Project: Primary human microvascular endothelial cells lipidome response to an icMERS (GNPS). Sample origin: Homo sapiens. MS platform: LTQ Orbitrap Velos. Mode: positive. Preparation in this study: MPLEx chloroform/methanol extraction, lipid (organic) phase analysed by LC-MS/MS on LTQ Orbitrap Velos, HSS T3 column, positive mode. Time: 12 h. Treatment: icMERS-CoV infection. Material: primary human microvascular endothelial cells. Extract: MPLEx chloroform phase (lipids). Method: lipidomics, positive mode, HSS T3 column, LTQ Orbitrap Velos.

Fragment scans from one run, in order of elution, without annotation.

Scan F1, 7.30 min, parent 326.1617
Product m/z;height
308.2827;100
309.2466;54
281.2355;36
243.1042;21
294.2468;20
280.2943;17
290.2096;17
251.2515;13
268.2864;11
207.1784;11
253.1969;10
311.3860;9
284.2016;9
270.2705;9
228.2427;8
307.3359;8
298.2835;8
267.3330;7

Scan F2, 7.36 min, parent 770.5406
Product m/z;height
395.3879;100
753.6959;73
752.3598;45
761.8660;33
753.0646;31
394.3548;29
735.5185;26
570.4203;21
379.3762;19
741.3249;17
393.3358;16
724.8418;15
717.7230;15
684.3181;13
398.2804;12
740.5108;12
739.6053;12
530.2286;12

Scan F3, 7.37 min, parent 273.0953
Product m/z;height
157.0487;100
149.0593;56
255.1365;45
139.0017;41
215.1047;37
231.1367;31
255.1744;28
245.1518;23
213.1272;22
227.1414;20
203.1039;17
185.0425;17
217.1201;16
229.1563;16
215.1432;14
189.0895;13
201.1285;13
245.1185;13

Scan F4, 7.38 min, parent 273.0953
Product m/z;height
213.0685;100
255.1788;17
203.0619;12
231.1577;6
215.1558;5
245.1902;5
217.1467;4
227.1750;3
149.1402;2
256.1620;2
151.1360;2
229.1968;2
171.0828;2
157.0469;2
109.0989;1
185.0243;1
237.2517;1
189.1915;1

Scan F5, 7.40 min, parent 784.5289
Product m/z;height
754.9283;100
767.6458;98
409.3837;91
749.5881;40
755.5646;38
199.1234;31
599.6599;30
408.4720;27
697.5641;25
398.2955;21
766.6243;21
208.0532;19
753.7780;17
775.8168;16
407.2861;15
627.5307;14
687.5861;14
686.7042;14

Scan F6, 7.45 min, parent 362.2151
Product m/z;height
345.1744;100
344.2107;49
99.1027;13
113.0105;13
306.1627;12
292.2504;12
97.0493;12
111.1377;10
248.1817;10
123.1669;8
101.0616;8
115.0926;7
327.2567;7
316.2182;6
295.1588;6
320.3111;6
157.1393;6
302.2419;6

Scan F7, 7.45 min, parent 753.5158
Product m/z;height
377.2613;100
376.2578;62
378.2644;57
133.0849;17
753.5069;16
278.2209;6
177.1113;5
704.0402;5
109.9441;5
277.2163;4
286.1528;4
131.1003;4
190.8183;4
588.5059;4
516.2396;4
164.0576;4
181.9052;4

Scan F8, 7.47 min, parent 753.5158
Product m/z;height
377.2866;100
378.2826;60
376.2661;55
736.5872;13
693.6261;10
735.5529;4
723.3810;1

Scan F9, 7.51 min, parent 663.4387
Product m/z;height
646.4331;100
603.4612;63
607.4545;39
551.3571;6
647.1832;3

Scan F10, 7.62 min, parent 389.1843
Product m/z;height
105.0796;100
106.0571;58
283.0878;43
282.1845;25
371.2535;24
265.0890;15
126.9639;15
107.0626;14
333.1452;12
128.0115;11
264.1902;8
267.1765;7
281.2343;7
266.0899;6
372.2972;6
129.0114;6
263.1956;5
119.0900;5

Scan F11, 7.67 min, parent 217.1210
Product m/z;height
189.1461;100
199.1798;87
161.1894;61
173.1468;38
111.1239;22
135.0978;22
149.0432;22
133.1130;18
155.1468;17
143.1334;16
171.0763;14
157.2041;13
156.1792;10
105.0441;9
176.1303;9
147.1643;8
187.1754;4
129.1135;4

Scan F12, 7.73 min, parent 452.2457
Product m/z;height
434.3611;100
443.5193;80
435.3982;78
113.0500;44
99.0892;43
123.1333;23
394.2882;22
392.3298;22
407.3325;22
111.1278;20
97.0783;18
381.4181;16
418.2773;16
157.2048;14
437.3698;13
389.2883;13
417.3697;13
115.1319;11

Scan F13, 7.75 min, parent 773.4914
Product m/z;height
399.2430;100
398.2372;99
757.4360;78
171.1119;6
399.8734;3
669.5615;1
739.5822;1
589.5851;1
587.4206;1

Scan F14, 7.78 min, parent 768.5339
Product m/z;height
393.4255;100
392.2469;38
752.7600;37
377.2659;28
394.4692;25
376.3989;23
751.5714;20
711.4484;15
425.2513;14
739.1044;12
626.4001;12
709.5751;11
537.3329;11
609.4197;10
523.4027;10
599.4761;10
582.4692;9
511.3857;9

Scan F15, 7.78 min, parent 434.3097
Product m/z;height
376.2578;100
434.3141;45
293.1720;7
283.0852;6
171.0607;6
255.8889;6
340.8233;5

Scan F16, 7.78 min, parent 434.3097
Product m/z;height
376.3251;100
416.2961;30
389.2868;24
417.3835;14
383.3307;5
399.3093;4
374.3506;4
418.3141;3
181.1263;3
384.9534;3
371.3072;3
261.9328;3
389.9432;3
101.1220;3
322.1970;3
177.1672;2
113.0886;2
227.0960;2

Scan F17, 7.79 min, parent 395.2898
Product m/z;height
378.2636;100
311.2042;12
377.2542;7
310.2027;7
279.1551;5
149.0596;4
123.1166;4
109.1006;3
140.1432;3
221.1164;3
283.1863;2
123.0806;2
263.1599;2
193.1568;2
287.1413;2
307.3847;2
185.1528;2
316.9984;2

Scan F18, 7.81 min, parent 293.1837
Product m/z;height
275.1808;100
209.1542;61
257.2607;18
210.2042;18
235.2034;14
233.2441;11
109.0765;10
149.0970;10
237.1767;9
123.1553;9
247.1723;7
239.2128;6
195.1932;5
165.1571;5
251.2451;5
167.1412;4
179.1662;4
229.2162;4

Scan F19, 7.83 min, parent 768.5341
Product m/z;height
751.3574;100
393.4164;91
392.4322;71
376.2994;46
391.7027;16
749.5043;10
465.4232;6
724.6120;5
678.6150;5
467.4899;5
374.3751;5
580.4232;5
718.3743;4
733.6276;4
563.5002;4
726.4434;4
463.2642;4
618.4497;4

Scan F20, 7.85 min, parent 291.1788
Product m/z;height
235.0602;100
273.1966;89
221.1509;29
169.0688;23
179.0260;23
149.1166;17
209.1206;15
245.1224;13
231.1317;12
255.1268;9
151.0932;9
233.1844;9
249.1993;8
274.1434;8
263.2061;7
203.0843;7
217.0891;6
163.1718;6

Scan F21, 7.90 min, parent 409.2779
Product m/z;height
391.3147;100
392.2999;57
335.2822;17
373.3274;13
394.1651;13
351.2966;12
349.1945;12
364.3008;11
123.1377;11
307.3128;9
336.2654;9
321.2249;9
337.2630;8
210.2672;8
255.2445;8
363.3012;8
177.1539;7
377.3382;7

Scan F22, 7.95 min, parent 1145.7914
Product m/z;height
357.1877;100
862.4969;91
869.5768;50
1115.6750;49
1032.8013;35
1109.9489;30
1127.5636;27
1128.7410;17
1027.7340;17
1084.2383;15
1102.6212;14
243.0800;12
794.4718;12
459.8738;9

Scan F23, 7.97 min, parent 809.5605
Product m/z;height
780.1633;100
792.7686;51
791.6595;43
434.3356;38
793.6946;36
779.2338;33
722.6091;16
749.5565;15
751.5377;14
376.3094;12
593.7459;11
603.8730;10
649.6423;10
398.3579;10
689.6449;9
353.1581;9
624.7100;9
416.1506;9

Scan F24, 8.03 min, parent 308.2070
Product m/z;height
253.1519;100
291.2483;95
221.1005;65
277.1454;50
273.2654;17
251.2057;16
195.1485;12
263.2351;12
235.0403;9
207.2243;9
208.1717;8
115.1359;7
249.2110;6
225.1799;6
193.0819;6
123.1624;6
281.1948;5
292.2686;5

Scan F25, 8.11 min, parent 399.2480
Product m/z;height
300.1527;100
299.1834;57
199.0565;16
200.0697;8
382.2088;3
383.2677;2
344.2309;1
355.2383;1
225.1195;1

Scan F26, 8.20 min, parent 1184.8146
Product m/z;height
1167.7687;100
900.5865;17
1097.8677;17
1149.6616;16
830.5100;15
1006.6533;15
648.3431;13
701.5043;10
1139.1089;9
418.7249;9
970.0986;9
859.6692;8
714.6378;8
314.0881;8
771.7933;7
1166.7133;7
647.0115;6
858.8960;6

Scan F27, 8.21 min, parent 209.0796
Product m/z;height
191.0954;100
149.0127;50
167.0580;38
57.0032;26
126.0404;25
153.0733;19
163.1768;18
123.1173;10
181.1808;10
151.1907;8
135.0541;7
133.1643;4
113.0824;3
121.1119;3
192.2313;2
126.9538;1
111.1032;1
108.0196;1

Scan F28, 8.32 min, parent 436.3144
Product m/z;height
377.2503;100
418.3363;35
376.4091;33
419.2522;24
378.2696;24
248.2075;13
391.3564;12
390.3249;8
427.9331;8
400.4299;6
404.1519;4
250.1825;4
334.9951;4
324.2224;4
292.3000;3
348.2781;3
336.0691;3
121.1190;3

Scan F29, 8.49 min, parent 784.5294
Product m/z;height
755.1647;100
766.5318;53
393.2917;45
767.5629;35
392.3969;27
749.4751;26
409.4346;25
754.4237;22
599.7184;19
775.8923;16
679.5421;13
776.5275;13
227.2294;11
758.3771;9
199.2198;9
697.4799;9
752.4169;8
726.5441;8

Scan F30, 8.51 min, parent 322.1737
Product m/z;height
304.2315;100
305.2019;72
266.1633;29
220.1368;13
251.2040;12
238.1868;11
286.2719;11
277.3005;10
236.2112;8
252.2310;8
264.2699;8
234.2539;6
276.2526;6
262.2161;6
221.1209;5
294.2518;5
280.2424;5
287.3078;5

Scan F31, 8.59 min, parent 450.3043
Product m/z;height
392.2510;100
433.2475;25
432.4099;19
377.3127;8
376.3470;7
415.3228;3
405.3582;3
431.4787;2
418.2900;2
404.3772;2
394.2247;2
348.3446;2
414.3144;2
408.3019;2
387.3620;1
422.2788;1
321.3506;1
390.2936;1

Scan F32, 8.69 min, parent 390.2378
Product m/z;height
306.2289;100
307.1396;19
362.2592;5
372.2836;5
223.1395;4
334.1782;2
288.2852;1

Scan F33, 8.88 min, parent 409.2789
Product m/z;height
391.3332;100
392.3548;93
394.3256;19
336.2674;19
349.2311;17
327.1673;15
351.3274;12
363.3633;12
335.2396;11
373.3221;10
123.0549;9
326.3001;8
287.2436;7
279.2517;7
374.3353;7
255.2373;7
353.2835;7
377.2936;6

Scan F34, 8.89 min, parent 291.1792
Product m/z;height
235.1098;100
273.2052;100
179.1052;31
221.1615;31
169.1344;25
149.1003;22
245.2743;16
273.9973;8
263.1657;8
255.2007;8
249.1768;8
123.1014;8
189.1888;7
207.2101;6
217.1626;6
233.1609;6
175.1665;4
231.2375;4

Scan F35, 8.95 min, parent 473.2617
Product m/z;height
464.7880;100
427.3430;27
360.1629;20
361.3094;17
417.2267;17
428.3228;15
455.3352;15
456.2772;12
408.7636;11
315.1921;9
359.2014;8
283.1110;6
415.3346;6
413.3498;6
387.1559;5
371.3090;4
372.3368;4
437.3389;4

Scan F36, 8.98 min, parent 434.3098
Product m/z;height
416.2771;100
417.2409;42
376.3623;34
350.2877;26
334.7338;19
384.8349;17
389.2349;16
398.9993;10
371.3044;9
425.9533;8
227.0682;8
323.1456;8
98.9456;8
225.1584;6
388.2436;6
210.2686;5
141.1839;5
304.2254;5

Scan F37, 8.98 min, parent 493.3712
Product m/z;height
102.1271;100
392.2519;1

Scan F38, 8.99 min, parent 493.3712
Product m/z;height
493.3647;100
392.3156;53
475.4131;28
476.3962;16
448.4118;8
381.4122;5
435.4917;5
433.3589;5
375.1808;5
391.7014;4
457.3302;3
405.3335;3
415.0453;3
461.4161;3
417.3030;2
253.2682;2
434.8625;2
379.1384;2

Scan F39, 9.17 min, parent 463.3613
Product m/z;height
376.2578;100
446.1766;78
91.0536;7
445.2862;6
407.1014;5
221.1511;4
390.2739;4
123.0795;4
417.8776;3
418.3013;3
367.2462;3
169.1394;3
382.3773;3
96.9430;3
434.9558;2

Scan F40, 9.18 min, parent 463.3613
Product m/z;height
376.2854;100
446.2945;76
445.3397;60
407.2784;15
405.3626;14
454.8675;8
444.7035;7
403.3211;7
418.4222;6
350.3242;5
390.2573;5
417.4854;4
341.2333;4
312.9509;4
406.2752;3
427.4495;3
428.3571;3
123.1185;3

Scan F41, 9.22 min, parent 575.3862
Product m/z;height
558.3479;100
515.3633;22
559.3873;14
555.5303;2

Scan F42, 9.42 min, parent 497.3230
Product m/z;height
479.4108;100
410.3126;46
439.4461;35
480.4849;27
488.3709;22
437.2994;21
452.3799;19
465.4820;16
467.4099;15
451.4401;13
423.3743;13
489.1748;12
367.1999;11
461.5391;10
409.2959;10
325.3216;9
450.3111;9
365.3693;9

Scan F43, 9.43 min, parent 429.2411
Product m/z;height
412.2446;100
420.7622;59
384.2862;25
317.1777;20
411.2629;14
421.3767;12
383.2560;11
316.1912;11
271.2539;7
364.8113;6
341.1122;5
272.1610;5
373.0675;5
371.2699;3
397.2198;3
313.2163;3
369.2335;3
353.2378;2

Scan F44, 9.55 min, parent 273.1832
Product m/z;height
255.1510;100
273.1871;56
217.1428;18
203.1504;9
149.0938;8
215.2209;7
256.2094;7
245.3093;7
231.1917;6
189.1555;5
201.1997;5
227.1934;5
151.0934;4
213.2064;4
229.1576;4
237.2466;4
171.1003;3
199.1944;3

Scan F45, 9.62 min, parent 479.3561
Product m/z;height
423.1309;100
392.2526;95
193.0616;61
308.1954;56
374.2424;32
163.0513;30
179.0460;22
102.1273;10
161.0354;10
447.1632;6
367.0702;5
367.2697;4
245.0920;4
273.0296;4
228.1134;3
258.0558;3
123.0096;3
101.9362;3

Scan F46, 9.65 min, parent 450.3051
Product m/z;height
392.2463;100
432.3718;14
405.3459;13
433.3022;10
431.4773;4
392.9884;3
415.3402;3
376.3085;3
387.1301;3
404.3701;2
441.3679;2
390.2935;2
414.3008;2
418.3532;2
394.1746;2
377.3002;1
375.2962;1
227.2513;1

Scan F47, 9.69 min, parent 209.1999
Product m/z;height
191.2012;100
149.0556;40
121.0841;24
167.0930;16
163.2106;14
151.1101;13
153.1139;13
125.1399;10
139.1230;10
182.1702;7
135.1281;7
123.1323;4
111.1484;4
181.1870;4
97.0875;3
173.1332;2
166.1923;1

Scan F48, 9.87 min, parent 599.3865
Product m/z;height
298.2227;100
385.2944;81
216.0971;45
467.3753;43
416.2647;34
302.1991;17
499.3141;13
184.1754;13
581.3790;7
582.4986;5
166.1173;5
202.1915;4
386.3419;3
553.3529;3
159.1175;3
541.5275;3
538.5609;3
468.3893;3

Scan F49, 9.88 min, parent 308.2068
Product m/z;height
207.1129;100
224.1794;49
291.1702;25
290.2138;21
225.2019;14
206.1159;2
272.2571;2
208.2229;2
252.1517;1
102.1310;1
250.2975;1
168.2003;1
151.1161;1

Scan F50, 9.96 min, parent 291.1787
Product m/z;height
273.2107;100
235.0933;99
221.1630;32
151.0980;31
169.1830;28
179.0696;26
149.0966;12
245.1994;8
207.1376;8
165.1376;6
249.1354;6
229.2041;5
255.2621;5
233.2632;4
203.1858;4
133.1603;4
259.2917;4
247.2958;3

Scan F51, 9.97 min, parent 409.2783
Product m/z;height
391.3222;100
392.2813;37
363.2456;11
374.4050;8
349.2869;8
335.1856;7
373.3311;7
321.2703;7
287.2271;6
185.1604;5
140.1301;5
351.2276;5
307.2766;5
255.2827;3
377.1422;3
309.2572;3
336.2432;3
195.0655;3

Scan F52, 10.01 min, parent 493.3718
Product m/z;height
102.1271;100
392.2520;1

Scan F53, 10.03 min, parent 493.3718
Product m/z;height
392.3296;100
102.1003;67
475.3568;49
476.3814;18
448.3214;15
435.3849;11
484.7354;8
433.3083;7
209.1368;4
419.3406;4
405.3856;3
375.2846;3
447.3263;3
381.4161;3
457.4654;3
393.3157;3
406.3276;2
377.3347;2

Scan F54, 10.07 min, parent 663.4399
Product m/z;height
646.4145;100
603.4719;60
607.4374;45
551.4720;5
647.0531;5
524.4503;1
655.0911;1

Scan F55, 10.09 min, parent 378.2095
Product m/z;height
360.2795;100
266.1458;88
333.2597;34
361.2662;28
304.2984;22
294.1855;20
248.2668;10
308.3639;9
113.0852;9
332.3069;9
320.3092;8
234.2183;7
157.1074;7
318.2358;7
295.1667;7
99.0686;7
303.2999;6
276.2432;6

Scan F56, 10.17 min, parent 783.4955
Product m/z;height
392.2443;100
765.5543;26
766.6726;12
374.3031;9
391.4600;8
753.3047;6
308.2329;5
747.5261;5
754.2690;4
667.1472;3
381.2125;3
679.5971;3
724.8387;3
605.6469;3
390.2264;3
627.7065;3
691.3987;2
723.2668;2

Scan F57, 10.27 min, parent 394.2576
Product m/z;height
310.2010;100
394.2584;78
376.2479;77
309.1989;49
308.1951;17
374.2418;4
282.2002;2
209.1163;1
207.1132;1
208.1134;1
306.2638;1

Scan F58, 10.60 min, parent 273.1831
Product m/z;height
255.1803;100
217.2030;20
149.1204;12
231.2269;7
189.2443;6
151.1980;6
256.2484;6
245.2544;5
215.2047;5
203.1870;4
175.1607;4
229.1972;4
227.1963;4
213.2214;3
177.1881;3
201.2330;3
123.1428;3
161.2059;3

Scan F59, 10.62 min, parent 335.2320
Product m/z;height
317.2533;100
195.1113;31
123.0943;20
303.2947;16
265.2537;13
233.2000;12
299.2272;11
177.1564;9
289.3044;8
277.2700;7
119.1433;7
279.1761;7
149.1571;6
318.3479;6
179.1099;5
207.1326;5
109.0536;5
275.3034;5

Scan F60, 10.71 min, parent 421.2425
Product m/z;height
319.2316;100
376.2874;33
337.1727;18
375.2775;7
403.3537;4
320.2084;2
281.2926;1
235.1582;1
404.2519;1

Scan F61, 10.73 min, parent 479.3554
Product m/z;height
392.2589;100
461.3367;16
421.1539;5
434.3458;5
462.3665;5
419.4081;4
367.2626;3
460.5644;2
405.3868;1
423.1709;1
227.2335;1
252.3045;1
366.3428;1
228.1411;1
361.3632;1

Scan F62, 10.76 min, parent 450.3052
Product m/z;height
392.2831;100
432.3799;43
433.3563;26
405.3490;15
386.6739;10
394.1838;8
415.2777;7
387.4405;6
418.3438;6
320.2741;6
390.6853;5
414.3963;4
395.2172;4
309.2277;4
338.2705;4
348.2743;4
377.3051;4
363.4151;3

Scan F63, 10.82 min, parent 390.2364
Product m/z;height
306.2207;100
307.1711;16
362.2501;6
372.2407;4
223.1393;4

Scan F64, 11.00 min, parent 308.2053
Product m/z;height
290.2229;100
291.1755;81
207.1221;80
224.1238;45
272.2361;18
273.2881;17
253.0163;16
225.1703;14
252.0072;13
280.1784;11
276.3299;10
221.1162;10
263.2477;9
262.2877;8
250.1603;7
232.2507;7
277.2713;6
156.1250;6

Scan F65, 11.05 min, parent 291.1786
Product m/z;height
235.0585;100
273.1748;91
169.1266;28
179.0753;26
151.0825;23
221.1311;22
149.1172;8
245.2885;7
133.0273;6
207.0824;6
109.0991;6
249.2467;4
217.1773;4
274.1662;4
191.1692;4
135.1522;4
229.1540;4
255.2103;4

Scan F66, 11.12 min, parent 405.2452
Product m/z;height
303.1802;100
375.2499;58
170.1408;27
291.1931;12
321.1908;9
169.1329;7
219.1235;2
135.0661;2
220.1073;1
155.1173;1
274.1665;1

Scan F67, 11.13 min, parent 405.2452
Product m/z;height
303.1393;100
375.2468;84
405.2434;13
170.1372;10
387.1811;5
169.1536;3
375.9204;3
303.7621;2
331.1419;2

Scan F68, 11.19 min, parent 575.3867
Product m/z;height
558.3992;100
515.4255;21
559.4359;19
566.8270;2
555.6296;2
514.7701;1
528.1664;1

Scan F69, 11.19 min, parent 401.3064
Product m/z;height
199.0721;100
201.0766;90
200.0756;77
301.1658;41
143.0099;23
101.0954;19
300.1640;17
119.0484;13
149.0583;13
102.0983;12
341.2278;11
145.0141;10
313.1338;9
383.3282;8
383.2653;7
383.2130;7
144.0136;6
245.1008;6

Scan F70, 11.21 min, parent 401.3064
Product m/z;height
384.3137;100
301.1892;61
300.1963;28
383.3534;18
299.1904;15
199.1398;6
201.1298;5
200.1448;4
345.2755;2
341.2981;2
265.2025;2
365.3628;2
356.3131;1
271.1870;1
357.3700;1
343.3449;1
369.3959;1
327.2173;1

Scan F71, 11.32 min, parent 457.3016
Product m/z;height
399.2096;100
439.3601;25
440.3586;17
397.2603;16
325.2517;15
401.3775;10
383.2697;9
313.0256;7
425.3003;5
355.0748;4
412.2492;4
394.3914;4
448.9248;3
411.1528;3
421.2589;3
335.1561;3
387.2940;3
359.2105;3

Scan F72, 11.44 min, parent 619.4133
Product m/z;height
602.4399;100
559.3842;48
601.7755;10
603.4526;6
610.7990;3
619.4113;3
599.5461;2
541.1628;1
560.1086;1
611.5087;1
561.4202;1

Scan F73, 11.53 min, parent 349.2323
Product m/z;height
331.2220;100
279.1633;68
249.1661;37
303.3163;12
313.2861;10
291.2295;10
149.1017;8
195.2074;8
321.2932;7
289.2296;6
191.2163;6
307.3021;6
123.1191;6
293.2841;6
109.0674;5
261.2314;5
203.2185;5
151.1361;4

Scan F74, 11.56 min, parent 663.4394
Product m/z;height
646.4557;100
603.4440;63
607.4169;51
645.6200;9
551.3532;8
655.0905;7
524.4932;3
523.4734;2
585.1518;1
550.4963;1
